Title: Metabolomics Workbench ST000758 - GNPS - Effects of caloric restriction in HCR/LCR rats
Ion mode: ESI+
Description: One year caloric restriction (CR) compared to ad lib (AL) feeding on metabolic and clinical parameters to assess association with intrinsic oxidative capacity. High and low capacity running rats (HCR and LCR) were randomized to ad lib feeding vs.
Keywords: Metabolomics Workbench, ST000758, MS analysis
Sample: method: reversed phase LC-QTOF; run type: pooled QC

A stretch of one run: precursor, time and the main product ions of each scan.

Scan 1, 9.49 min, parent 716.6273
397.3814 100
699.6056 28
369.3512 4

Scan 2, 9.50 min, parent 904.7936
869.7545 100
591.5341 21
599.5028 17
587.5006 11
851.7430 7
261.2199 7
887.7411 6
589.4836 5

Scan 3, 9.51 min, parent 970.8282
970.8278 100
935.7972 19
184.0745 6
369.3502 2
953.7445 2
685.5562 2
863.5531 2
945.7402 2
603.5401 2
845.5466 2
935.6793 2
575.4960 1
967.6891 1
871.7329 1
605.5372 1
655.5566 1
621.2913 1
921.7485 1
907.7617 1
905.6409 1
953.6050 1

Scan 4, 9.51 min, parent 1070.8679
663.5688 100
369.3509 59
295.2270 39
1070.8674 26
680.5959 12
277.2160 7

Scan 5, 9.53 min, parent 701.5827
701.5912 100
383.3679 25
398.3843 25
399.3908 19
333.2035 14
369.3496 13
319.2266 9
397.3777 9
303.2322 3
304.2348 2
161.1313 2
396.3693 2
147.1152 2
243.2096 1
257.2243 1
149.1302 1
301.2187 1
135.1203 1

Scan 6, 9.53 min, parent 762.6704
762.6650 100
184.0730 17
397.3790 6
577.5085 4
100.1130 4
369.3515 3
745.6212 2
489.3910 2
663.5635 2
295.2247 2
744.6538 2
699.5957 1
463.3720 1
551.4990 1
575.5040 1
616.1642 1
577.5263 1
219.1658 1
74.0992 1
333.1799 1
745.4767 1
702.5947 1

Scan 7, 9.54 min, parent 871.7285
871.7322 100
615.4961 25
589.4819 16
577.5165 14
277.2157 7
591.4934 2
579.5304 2

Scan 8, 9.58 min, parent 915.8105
898.7546 100
616.5009 38
880.7408 19
604.5356 18
615.4966 17
618.5150 17
614.4824 16
602.5170 14
617.5128 9
603.5312 8
578.5190 8
613.4788 7
601.5178 6
277.2161 6
642.5140 5
577.5179 4

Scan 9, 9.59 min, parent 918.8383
883.7708 100
599.5016 19
605.5468 19
601.5168 16
261.2209 8
865.7613 7
627.5316 6

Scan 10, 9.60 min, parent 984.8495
984.8482 100
88.1134 4
431.0856 3
967.7289 2
432.0879 2
505.1039 2
281.0504 2
357.0650 2
430.0887 2
358.0685 2
283.0497 2
506.1031 2
507.1077 2
343.0154 1
433.0872 1
355.0687 1
429.0894 1
221.0849 1
356.0698 1
282.0490 1
968.2500 1
949.7971 1
504.1116 1
369.3536 1
577.5197 1
59.0621 1
631.5652 1
342.0172 1
344.0157 1
603.5251 1
223.0821 1
284.0493 1
879.7306 1
967.8137 1
222.0860 1
607.5664 1

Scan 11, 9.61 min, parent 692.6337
397.3816 100
692.6284 54
529.4610 34
675.6005 20
369.3555 14
473.4018 12
395.3685 10
545.4584 8
161.0955 7
546.4540 7
203.1085 7

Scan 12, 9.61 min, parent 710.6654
397.3827 100
395.3672 27
675.6061 26
369.3516 6
